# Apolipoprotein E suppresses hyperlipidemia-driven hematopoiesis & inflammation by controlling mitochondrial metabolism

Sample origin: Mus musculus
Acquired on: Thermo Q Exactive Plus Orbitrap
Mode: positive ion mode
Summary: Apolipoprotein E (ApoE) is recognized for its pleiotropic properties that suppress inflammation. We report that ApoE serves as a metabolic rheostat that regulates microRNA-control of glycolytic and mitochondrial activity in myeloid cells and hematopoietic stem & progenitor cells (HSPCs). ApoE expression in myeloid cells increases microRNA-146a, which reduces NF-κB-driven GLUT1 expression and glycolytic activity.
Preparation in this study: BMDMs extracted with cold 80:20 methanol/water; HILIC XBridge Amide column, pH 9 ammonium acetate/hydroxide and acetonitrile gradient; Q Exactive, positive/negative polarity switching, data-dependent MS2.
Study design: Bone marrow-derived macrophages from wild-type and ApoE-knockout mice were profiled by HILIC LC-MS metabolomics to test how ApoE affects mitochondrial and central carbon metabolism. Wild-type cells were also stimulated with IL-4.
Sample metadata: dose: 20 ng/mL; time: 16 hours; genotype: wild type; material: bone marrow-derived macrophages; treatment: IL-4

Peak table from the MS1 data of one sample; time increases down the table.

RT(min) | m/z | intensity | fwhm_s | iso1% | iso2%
3.24 | 568.4567 | 7.4e5 | 7 | - | -
3.24 | 290.2327 | 7.0e5 | 10 | - | -
3.24 | 273.2426 | 6.9e5 | 10 | - | -
3.24 | 320.2430 | 6.9e5 | 17 | - | -
3.24 | 732.5454 | 6.8e5 | 8 | - | -
3.24 | 244.2272 | 6.7e5 | 8 | - | -
3.24 | 211.1693 | 6.1e5 | 12 | - | -
3.24 | 301.2374 | 5.3e5 | 18 | - | -
3.24 | 776.5706 | 5.1e5 | 7 | - | -
3.24 | 278.2327 | 5.1e5 | 8 | - | -
3.24 | 253.1797 | 4.8e5 | 15 | - | -
3.24 | 674.5031 | 4.4e5 | 7 | - | -
3.24 | 593.3654 | 4.2e5 | 7 | - | -
3.24 | 413.3234 | 4.2e5 | 7 | - | -
3.24 | 335.2788 | 4.0e5 | 12 | - | -
3.24 | 260.2221 | 3.9e5 | 12 | - | -
3.24 | 637.3904 | 3.7e5 | 7 | - | -
3.24 | 790.5864 | 3.6e5 | 7 | - | -
3.24 | 261.2060 | 3.6e5 | 18 | - | -
3.24 | 357.2623 | 3.5e5 | 25 | - | -
3.24 | 265.0838 | 3.4e5 | 8 | - | -
3.24 | 290.1963 | 3.4e5 | 12 | - | -
3.24 | 311.1618 | 3.3e5 | 13 | - | -
3.24 | 500.3789 | 3.2e5 | 7 | - | -
3.24 | 216.1383 | 3.1e5 | 7 | - | -
3.24 | 301.1993 | 3.0e5 | 13 | - | -
3.24 | 355.1880 | 3.0e5 | 15 | - | -
3.24 | 246.2064 | 2.9e5 | 10 | - | -
3.24 | 371.2781 | 2.6e5 | 15 | - | -
3.24 | 353.2302 | 2.5e5 | 13 | - | -
3.24 | 167.0485 | 2.3e5 | 33 | - | -
3.24 | 337.1416 | 2.3e5 | 30 | - | -
3.24 | 287.1099 | 1.8e5 | 8 | - | -
3.24 | 325.1410 | 1.7e5 | 18 | - | -
3.27 | 277.2374 | 1.2e6 | 8 | - | -
3.27 | 218.1540 | 1.1e6 | 8 | - | -
3.27 | 288.2534 | 1.1e6 | 8 | - | -
3.27 | 268.1392 | 1.1e6 | 8 | - | -
3.27 | 540.4263 | 1.0e6 | 8 | - | -
3.27 | 230.1388 | 9.2e5 | 10 | - | -
3.27 | 312.1652 | 7.3e5 | 7 | - | -
3.27 | 279.2167 | 7.2e5 | 8 | - | -
3.27 | 328.1754 | 6.7e5 | 8 | - | -
3.27 | 274.2016 | 6.7e5 | 22 | - | -
3.27 | 243.1593 | 6.3e5 | 12 | - | -
3.27 | 320.2066 | 5.6e5 | 10 | - | -
3.27 | 279.0932 | 5.1e5 | 8 | - | -
3.27 | 299.2208 | 5.0e5 | 22 | - | -
3.27 | 252.2170 | 4.5e5 | 12 | - | -
3.27 | 101.0597 | 4.2e5 | 10 | - | -
3.27 | 257.1747 | 4.0e5 | 17 | - | -
3.27 | 264.1807 | 3.9e5 | 10 | - | -
3.27 | 259.2268 | 3.8e5 | 15 | - | -
3.27 | 239.1641 | 3.4e5 | 17 | - | -
3.27 | 339.2138 | 3.3e5 | 10 | - | -
3.27 | 315.1919 | 3.3e5 | 17 | - | -
3.27 | 276.1807 | 3.2e5 | 10 | - | -
3.27 | 340.2690 | 3.2e5 | 12 | - | -
3.27 | 341.1723 | 3.0e5 | 13 | - | -
3.27 | 295.1883 | 2.9e5 | 17 | - | -
3.27 | 241.2163 | 2.9e5 | 7 | - | -
3.27 | 259.1541 | 2.8e5 | 7 | - | -
3.27 | 169.0860 | 2.8e5 | 8 | - | -
3.27 | 229.1800 | 2.7e5 | 8 | - | -
3.27 | 232.1908 | 1.8e5 | 7 | - | -
3.30 | 501.2893 | 1.2e6 | 8 | 30 | -
3.30 | 287.2217 | 1.2e6 | 13 | 14 | -
3.30 | 296.2067 | 1.2e6 | 10 | - | -
3.30 | 324.2379 | 9.1e5 | 10 | - | -
3.30 | 273.1101 | 6.8e5 | 8 | - | -
3.30 | 329.1935 | 6.1e5 | 10 | - | -
3.30 | 328.1940 | 6.1e5 | 7 | - | -
3.30 | 273.2061 | 6.1e5 | 15 | - | -
3.30 | 197.1536 | 5.6e5 | 12 | - | -
3.30 | 317.1358 | 5.0e5 | 18 | - | -
3.30 | 279.1804 | 4.7e5 | 8 | - | -
3.30 | 257.1361 | 4.7e5 | 7 | - | -
3.30 | 325.1773 | 4.6e5 | 15 | - | -
3.30 | 349.1046 | 4.2e5 | 8 | - | -
3.30 | 309.2036 | 4.0e5 | 15 | - | -
3.30 | 276.2171 | 4.0e5 | 12 | - | -
3.30 | 215.1643 | 3.9e5 | 10 | - | -
3.30 | 293.1382 | 3.8e5 | 8 | - | -
3.30 | 345.1672 | 3.8e5 | 12 | - | -
3.30 | 442.3373 | 3.7e5 | 7 | - | -
3.30 | 301.1623 | 3.7e5 | 10 | - | -
3.30 | 447.2923 | 3.6e5 | 8 | - | -
3.30 | 306.2276 | 3.5e5 | 13 | - | -
3.30 | 325.1979 | 3.3e5 | 10 | - | -
3.30 | 295.1306 | 3.2e5 | 8 | - | -
3.30 | 283.1177 | 3.0e5 | 17 | - | -
3.30 | 245.1748 | 3.0e5 | 18 | - | -
3.30 | 341.1357 | 2.7e5 | 10 | - | -
3.30 | 463.2666 | 2.5e5 | 7 | - | -
3.30 | 262.2014 | 2.5e5 | 18 | - | -
3.30 | 297.1461 | 2.4e5 | 13 | - | -
3.30 | 327.1567 | 2.3e5 | 8 | - | -
3.30 | 311.1831 | 2.0e5 | 15 | - | -
3.30 | 285.1685 | 2.0e5 | 17 | - | -
3.30 | 279.1571 | 1.7e5 | 10 | - | -
3.30 | 247.1904 | 1.7e5 | 8 | - | -
3.33 | 254.1599 | 1.5e6 | 8 | - | -
3.33 | 263.2218 | 9.3e5 | 8 | - | -
3.33 | 282.2276 | 9.1e5 | 8 | - | -
3.33 | 441.1306 | 8.4e5 | 15 | 28 | -
3.33 | 207.1743 | 7.2e5 | 12 | - | -
3.33 | 265.2010 | 7.1e5 | 15 | - | -
3.33 | 216.1231 | 6.3e5 | 8 | - | -
3.33 | 403.1746 | 6.0e5 | 13 | - | -
3.33 | 260.1859 | 5.7e5 | 12 | - | -
3.33 | 252.1362 | 4.9e5 | 7 | - | -
3.33 | 292.2119 | 4.5e5 | 12 | - | -
3.33 | 236.1624 | 4.4e5 | 7 | - | -
3.33 | 287.1837 | 4.3e5 | 18 | - | -
3.33 | 275.0892 | 4.2e5 | 7 | - | -
3.33 | 333.1309 | 4.1e5 | 10 | - | -
3.33 | 259.1905 | 3.9e5 | 17 | - | -
3.33 | 225.1485 | 3.7e5 | 12 | - | -
3.33 | 288.1805 | 3.6e5 | 18 | - | -
3.33 | 303.1566 | 3.2e5 | 10 | - | -
3.33 | 245.2112 | 3.1e5 | 17 | - | -
3.33 | 281.1151 | 3.0e5 | 8 | - | -
3.33 | 259.1155 | 2.8e5 | 7 | - | -
3.33 | 227.2006 | 2.7e5 | 7 | - | -
3.33 | 357.2035 | 2.6e5 | 15 | - | -
3.33 | 301.1774 | 2.5e5 | 23 | - | -
3.33 | 183.1380 | 2.5e5 | 13 | - | -
3.33 | 311.1484 | 2.4e5 | 12 | - | -
3.33 | 275.1853 | 2.4e5 | 12 | - | -
3.33 | 230.2115 | 2.4e5 | 8 | - | -
3.33 | 281.1724 | 2.4e5 | 15 | - | -
3.33 | 313.1412 | 2.3e5 | 15 | - | -
3.33 | 333.2636 | 2.2e5 | 12 | - | -
3.33 | 267.1581 | 1.8e5 | 15 | - | -
3.33 | 280.1753 | 1.6e5 | 15 | - | -
3.36 | 242.1751 | 1.3e6 | 12 | - | -
3.36 | 389.2508 | 9.2e5 | 8 | - | -
3.36 | 384.2952 | 7.9e5 | 8 | - | -
3.36 | 204.1384 | 7.2e5 | 8 | - | -
3.36 | 341.2294 | 4.2e5 | 17 | - | -
3.36 | 298.2222 | 4.0e5 | 8 | - | -
3.36 | 319.2476 | 4.0e5 | 17 | - | -
3.36 | 274.1650 | 3.3e5 | 12 | - | -
3.36 | 246.1700 | 3.1e5 | 13 | - | -
3.36 | 280.1308 | 3.1e5 | 10 | - | -
3.36 | 208.1696 | 3.1e5 | 7 | - | -
3.36 | 359.1641 | 2.8e5 | 13 | - | -
3.36 | 238.1204 | 2.7e5 | 7 | - | -
3.36 | 238.1650 | 2.4e5 | 10 | - | -
3.36 | 250.2015 | 2.3e5 | 7 | - | -
3.36 | 202.1074 | 2.1e5 | 8 | - | -
3.36 | 248.1857 | 1.9e5 | 15 | - | -
3.36 | 297.1672 | 1.8e5 | 13 | - | -
3.36 | 361.1981 | 1.7e5 | 7 | - | -
3.36 | 388.3052 | 1.3e5 | 8 | - | -
3.36 | 199.1805 | 1.2e5 | 13 | - | -
3.39 | 229.1410 | 1.3e6 | 8 | - | -
3.39 | 200.1646 | 9.4e5 | 10 | - | -
3.39 | 231.1591 | 8.7e5 | 12 | - | -
3.39 | 358.2772 | 6.9e5 | 8 | - | -
3.39 | 300.2279 | 5.3e5 | 10 | - | -
3.39 | 264.1571 | 4.1e5 | 8 | - | -
3.39 | 250.1204 | 3.8e5 | 7 | - | -
3.39 | 345.2246 | 3.3e5 | 13 | - | -
3.39 | 151.0964 | 2.8e5 | 10 | - | -
3.39 | 242.2479 | 2.6e5 | 7 | - | -
3.39 | 211.1329 | 2.5e5 | 13 | - | -
3.39 | 221.1747 | 2.5e5 | 7 | - | -
3.39 | 323.2425 | 2.2e5 | 7 | - | -
3.39 | 299.1254 | 1.8e5 | 10 | - | -
3.39 | 248.1493 | 1.8e5 | 7 | - | -
3.39 | 441.2606 | 1.6e5 | 8 | - | -
3.39 | 339.2524 | 1.5e5 | 12 | - | -
3.39 | 201.1486 | 1.4e5 | 7 | - | -
3.39 | 130.0863 | 1.3e5 | 17 | - | -
3.39 | 260.1492 | 1.2e5 | 10 | - | -
3.41 | 356.2614 | 9.7e5 | 8 | - | -
3.41 | 104.9923 | 4.9e5 | 33 | - | -
3.41 | 340.2326 | 4.8e5 | 10 | - | -
3.41 | 345.1878 | 4.8e5 | 8 | - | -
3.41 | 278.1962 | 4.0e5 | 15 | - | -
3.41 | 237.1486 | 3.6e5 | 15 | - | -
3.41 | 361.1620 | 3.1e5 | 8 | - | -
3.41 | 261.1697 | 2.7e5 | 12 | - | -
3.41 | 115.0754 | 2.7e5 | 15 | - | -
3.41 | 213.1849 | 2.7e5 | 8 | - | -
3.41 | 217.1433 | 2.3e5 | 10 | - | -
3.41 | 123.0804 | 1.9e5 | 17 | - | -
3.41 | 199.9991 | 1.9e5 | 18 | - | -
3.41 | 339.1566 | 1.8e5 | 13 | - | -
3.41 | 401.1586 | 1.6e5 | 12 | - | -
3.41 | 97.0760 | 1.4e5 | 13 | - | -
3.41 | 269.1361 | 1.3e5 | 10 | - | -
3.44 | 282.1909 | 1.5e6 | 8 | - | -
3.44 | 287.1463 | 9.4e5 | 8 | - | -
3.44 | 303.1201 | 9.2e5 | 8 | - | -
3.44 | 216.1957 | 6.2e5 | 8 | - | -
3.44 | 305.2320 | 5.3e5 | 10 | - | -
3.44 | 327.2140 | 4.9e5 | 13 | - | -
3.44 | 299.1614 | 4.9e5 | 8 | - | -
3.44 | 198.1851 | 4.4e5 | 10 | - | -
3.44 | 182.0576 | 4.2e5 | 7 | - | -
3.44 | 323.2061 | 3.6e5 | 10 | - | -
3.44 | 286.2124 | 3.5e5 | 12 | - | -
3.44 | 373.2947 | 3.3e5 | 17 | - | -
3.44 | 266.1152 | 3.2e5 | 13 | - | -
3.44 | 360.2739 | 2.8e5 | 13 | - | -
3.44 | 198.1489 | 2.7e5 | 8 | - | -
3.44 | 403.1515 | 2.6e5 | 7 | - | -
3.44 | 281.0896 | 2.2e5 | 17 | - | -
3.44 | 96.9218 | 2.2e5 | 20 | - | -
3.44 | 365.1947 | 2.0e5 | 7 | - | -
3.44 | 99.0804 | 1.8e5 | 10 | - | -
3.44 | 222.0051 | 1.6e5 | 15 | - | -
3.44 | 202.9693 | 1.5e5 | 12 | - | -
3.44 | 283.1302 | 1.4e5 | 13 | - | -
3.44 | 187.1265 | 1.3e5 | 12 | - | -
3.44 | 395.2185 | 1.2e5 | 13 | - | -
3.47 | 90.0550 | 1.6e6 | 56 | - | -
3.47 | 247.1540 | 1.1e6 | 10 | - | -
3.47 | 186.1488 | 8.3e5 | 10 | - | -
3.47 | 234.1488 | 7.1e5 | 8 | - | -
3.47 | 265.1647 | 6.2e5 | 10 | - | -
3.47 | 219.1128 | 6.2e5 | 7 | - | -
3.47 | 67.0418 | 4.2e5 | 229 | - | -
3.47 | 343.2456 | 4.0e5 | 18 | - | -
3.47 | 358.2945 | 3.8e5 | 10 | - | -
3.47 | 235.1902 | 3.6e5 | 10 | - | -
3.47 | 94.0526 | 3.5e5 | 225 | - | -
3.47 | 686.3201 | 2.9e5 | 12 | - | -
3.47 | 112.8957 | 2.8e5 | 20 | - | -
3.47 | 74.0601 | 2.4e5 | 32 | - | -
3.47 | 200.9967 | 2.3e5 | 35 | - | -
3.47 | 359.2191 | 2.1e5 | 17 | - | -
3.47 | 224.1490 | 2.1e5 | 10 | - | -
3.47 | 260.2002 | 1.9e5 | 7 | - | -
3.47 | 363.2498 | 1.7e5 | 8 | - | -
3.47 | 402.2845 | 1.7e5 | 8 | - | -
3.47 | 457.1258 | 1.6e5 | 8 | - | -
3.47 | 199.1693 | 1.6e5 | 7 | - | -
3.47 | 106.0457 | 1.5e5 | 18 | - | -
3.47 | 349.2339 | 1.4e5 | 8 | - | -
3.47 | 444.2953 | 1.4e5 | 10 | - | -
3.47 | 329.1361 | 1.4e5 | 12 | - | -
3.47 | 381.1678 | 1.3e5 | 10 | - | -
3.47 | 100.0756 | 1.2e5 | 8 | - | -
3.47 | 441.1516 | 1.1e5 | 8 | - | -
3.50 | 208.1543 | 9.4e5 | 8 | - | -
3.50 | 191.1277 | 9.2e5 | 8 | - | -
3.50 | 117.0910 | 6.0e5 | 8 | - | -
3.50 | 175.1329 | 5.9e5 | 13 | - | -
3.50 | 172.1331 | 5.8e5 | 12 | - | -
3.50 | 229.0837 | 5.1e5 | 7 | - | -
3.50 | 321.2633 | 4.7e5 | 15 | - | -
3.50 | 233.1745 | 4.6e5 | 8 | - | -
3.50 | 250.1416 | 4.3e5 | 10 | - | -
3.50 | 213.1094 | 4.1e5 | 7 | - | -
3.50 | 62.7953 | 3.3e5 | 7 | - | -
3.50 | 346.2585 | 3.3e5 | 13 | - | -
3.50 | 158.1174 | 2.9e5 | 7 | - | -
3.50 | 452.3004 | 2.2e5 | 10 | - | -
3.50 | 146.0188 | 2.1e5 | 22 | - | -
3.50 | 326.2174 | 2.0e5 | 8 | - | -
3.50 | 120.0557 | 1.9e5 | 22 | - | -
3.50 | 165.1274 | 1.5e5 | 13 | - | -
3.50 | 285.1095 | 1.4e5 | 13 | - | -
3.50 | 146.1652 | 1.4e5 | 10 | - | -
3.50 | 353.1723 | 1.4e5 | 8 | - | -
3.50 | 155.1066 | 1.4e5 | 12 | - | -
3.50 | 115.0866 | 1.4e5 | 13 | - | -
3.50 | 295.2267 | 1.4e5 | 8 | - | -
3.50 | 379.2235 | 1.3e5 | 7 | - | -
3.50 | 312.1553 | 1.3e5 | 7 | - | -
3.52 | 228.1595 | 1.0e6 | 13 | 13 | -
3.52 | 210.1487 | 1.0e6 | 10 | - | -
3.52 | 196.1696 | 6.2e5 | 8 | - | -
3.52 | 590.2065 | 5.2e5 | 7 | - | -
3.52 | 214.1437 | 5.0e5 | 8 | - | -
3.52 | 344.2791 | 2.3e5 | 8 | - | -
3.52 | 218.9433 | 1.5e5 | 13 | - | -
3.52 | 172.0968 | 1.3e5 | 15 | - | -
3.55 | 882.5973 | 1.6e6 | 7 | 59 | -
3.55 | 880.5816 | 1.5e6 | 7 | 49 | -
3.55 | 884.6122 | 1.2e6 | 7 | - | -
3.55 | 848.6491 | 9.9e5 | 8 | - | -
3.55 | 886.6281 | 7.5e5 | 7 | - | -
3.55 | 846.6335 | 7.4e5 | 7 | - | -
3.55 | 436.1963 | 5.4e5 | 10 | - | -
3.55 | 517.4730 | 5.4e5 | 7 | - | -
3.55 | 419.1697 | 5.0e5 | 15 | 24 | -
3.55 | 351.1929 | 2.2e5 | 15 | - | -
3.58 | 88.4002 | 1.5e6 | 7 | - | -
3.58 | 88.2870 | 1.5e6 | 7 | - | -
3.58 | 864.6455 | 1.4e6 | 7 | 52 | 26
3.58 | 842.5895 | 1.4e6 | 7 | 46 | -
3.58 | 816.5850 | 1.4e6 | 7 | 68 | -
3.58 | 372.3471 | 1.0e6 | 7 | - | -
3.58 | 92.7325 | 9.4e5 | 7 | - | -
3.58 | 807.6066 | 8.3e5 | 7 | - | -
3.58 | 806.6013 | 8.1e5 | 8 | - | -
3.58 | 88.3986 | 7.3e5 | 8 | - | -
3.58 | 92.5086 | 7.0e5 | 7 | - | -
3.58 | 804.5889 | 7.0e5 | 7 | 58 | -
3.58 | 88.0647 | 6.4e5 | 7 | - | -
3.58 | 872.5520 | 4.9e5 | 7 | - | -
3.58 | 531.4877 | 4.9e5 | 7 | - | -
3.58 | 846.5980 | 4.8e5 | 7 | - | -
3.58 | 92.7309 | 3.4e5 | 8 | - | -
3.61 | 89.9534 | 1.7e6 | 8 | - | -
3.61 | 820.5826 | 1.5e6 | 7 | 49 | -
3.61 | 846.5394 | 1.2e6 | 7 | 46 | -
3.61 | 824.6125 | 1.1e6 | 7 | - | -
3.61 | 85.3962 | 1.1e6 | 7 | - | -
3.61 | 89.9518 | 9.0e5 | 8 | - | -
3.61 | 284.1704 | 8.6e5 | 8 | - | -
3.61 | 85.5094 | 8.5e5 | 7 | - | -
3.61 | 848.5538 | 7.2e5 | 8 | - | -
3.61 | 90.0646 | 7.1e5 | 7 | - | -
3.61 | 89.7295 | 5.8e5 | 7 | - | -
3.61 | 330.2636 | 5.7e5 | 18 | - | -
3.61 | 503.4578 | 5.3e5 | 10 | - | -
3.61 | 259.1519 | 5.0e5 | 8 | - | -
3.61 | 85.5079 | 4.3e5 | 7 | - | -
3.61 | 92.5069 | 3.5e5 | 7 | - | -
3.63 | 778.5727 | 1.7e6 | 10 | 47 | -
3.63 | 774.5422 | 1.7e6 | 10 | 46 | -
3.63 | 240.1442 | 1.6e6 | 7 | - | -
3.63 | 764.5574 | 1.3e6 | 10 | 47 | -
3.63 | 89.6180 | 1.2e6 | 8 | - | -
3.63 | 820.5246 | 1.1e6 | 8 | 61 | 30
3.63 | 87.0613 | 1.1e6 | 8 | - | -
3.63 | 89.6164 | 6.6e5 | 8 | - | -
3.63 | 254.1963 | 5.2e5 | 8 | - | -
3.63 | 90.1757 | 3.8e5 | 10 | - | -
3.63 | 223.1177 | 3.6e5 | 8 | - | -
3.63 | 87.2859 | 3.3e5 | 8 | - | -
3.63 | 275.1257 | 3.2e5 | 10 | - | -
3.63 | 72.0808 | 3.0e5 | 33 | - | -
3.63 | 90.0636 | 2.9e5 | 7 | - | -
3.63 | 195.6408 | 2.7e5 | 7 | - | -
3.63 | 86.7263 | 2.5e5 | 10 | - | -
3.63 | 83.0623 | 2.0e5 | 27 | - | -
3.63 | 88.5088 | 1.8e5 | 8 | - | -
3.66 | 87.1751 | 1.1e6 | 7 | - | -
3.66 | 800.6142 | 9.4e5 | 10 | 50 | -
3.66 | 87.5107 | 9.3e5 | 8 | - | -
3.66 | 87.5092 | 4.6e5 | 8 | - | -
3.66 | 824.5526 | 3.7e5 | 8 | - | -
3.66 | 87.1731 | 3.4e5 | 7 | - | -
3.66 | 730.5713 | 2.9e5 | 10 | - | -
3.69 | 86.9497 | 1.5e6 | 13 | - | -
3.69 | 738.5420 | 6.7e5 | 10 | 72 | -
3.69 | 83.8366 | 2.0e5 | 7 | - | -
3.71 | 84.5072 | 1.7e6 | 8 | - | -
3.71 | 712.5265 | 1.6e6 | 7 | 37 | -
3.71 | 84.6200 | 1.6e6 | 8 | - | -
3.71 | 198.0526 | 1.5e6 | 7 | - | -
3.71 | 716.5577 | 1.4e6 | 8 | 35 | -
3.71 | 84.2832 | 1.3e6 | 8 | - | -
3.71 | 84.3961 | 1.0e6 | 8 | - | -
3.71 | 87.3976 | 8.9e5 | 11 | - | -
3.71 | 798.5338 | 8.4e5 | 7 | - | -
3.71 | 84.6186 | 7.6e5 | 8 | - | -
3.71 | 84.3947 | 5.5e5 | 8 | - | -
3.71 | 850.5939 | 5.0e5 | 8 | - | -
3.71 | 239.0791 | 4.6e5 | 7 | - | -
3.71 | 852.6087 | 3.9e5 | 7 | - | -
3.71 | 84.7314 | 2.9e5 | 7 | - | -
3.71 | 736.5268 | 2.7e5 | 7 | - | -
3.71 | 752.5192 | 2.4e5 | 8 | - | -
3.71 | 753.5254 | 2.1e5 | 7 | - | -
3.71 | 74.0964 | 1.7e5 | 7 | - | -
3.74 | 790.5368 | 1.2e6 | 8 | 45 | -
3.74 | 690.5432 | 1.1e6 | 10 | - | -
3.74 | 742.5359 | 8.7e5 | 5 | - | -
3.74 | 81.5041 | 7.5e5 | 5 | - | -
3.74 | 796.5206 | 6.5e5 | 7 | - | -
3.74 | 702.5404 | 3.7e5 | 7 | - | -
3.74 | 81.1688 | 3.2e5 | 7 | - | -
3.74 | 79.8397 | 1.5e5 | 7 | - | -
3.77 | 219.1743 | 7.7e5 | 8 | - | -
3.77 | 318.2274 | 4.9e5 | 12 | - | -
3.77 | 285.2059 | 4.7e5 | 8 | - | -
3.77 | 468.1918 | 3.7e5 | 7 | - | -
3.77 | 257.1748 | 1.4e5 | 10 | - | -
3.80 | 700.4390 | 8.0e5 | 7 | - | -
3.80 | 304.2998 | 6.9e5 | 7 | - | -
3.80 | 267.1956 | 1.7e5 | 10 | - | -
3.82 | 685.5412 | 7.9e5 | 5 | - | -
3.82 | 670.9791 | 7.9e5 | 5 | - | -
3.82 | 658.5151 | 7.2e5 | 5 | - | -
3.82 | 656.4139 | 7.2e5 | 7 | - | -
3.82 | 658.6154 | 6.9e5 | 5 | - | -
3.82 | 646.5194 | 5.8e5 | 7 | - | -
3.82 | 670.7556 | 5.6e5 | 5 | - | -
3.82 | 645.5077 | 5.3e5 | 5 | - | -
3.82 | 680.8721 | 5.3e5 | 5 | - | -
3.82 | 666.3092 | 5.2e5 | 5 | - | -
3.82 | 671.2008 | 5.1e5 | 5 | - | -
3.82 | 689.4339 | 5.0e5 | 5 | - | -
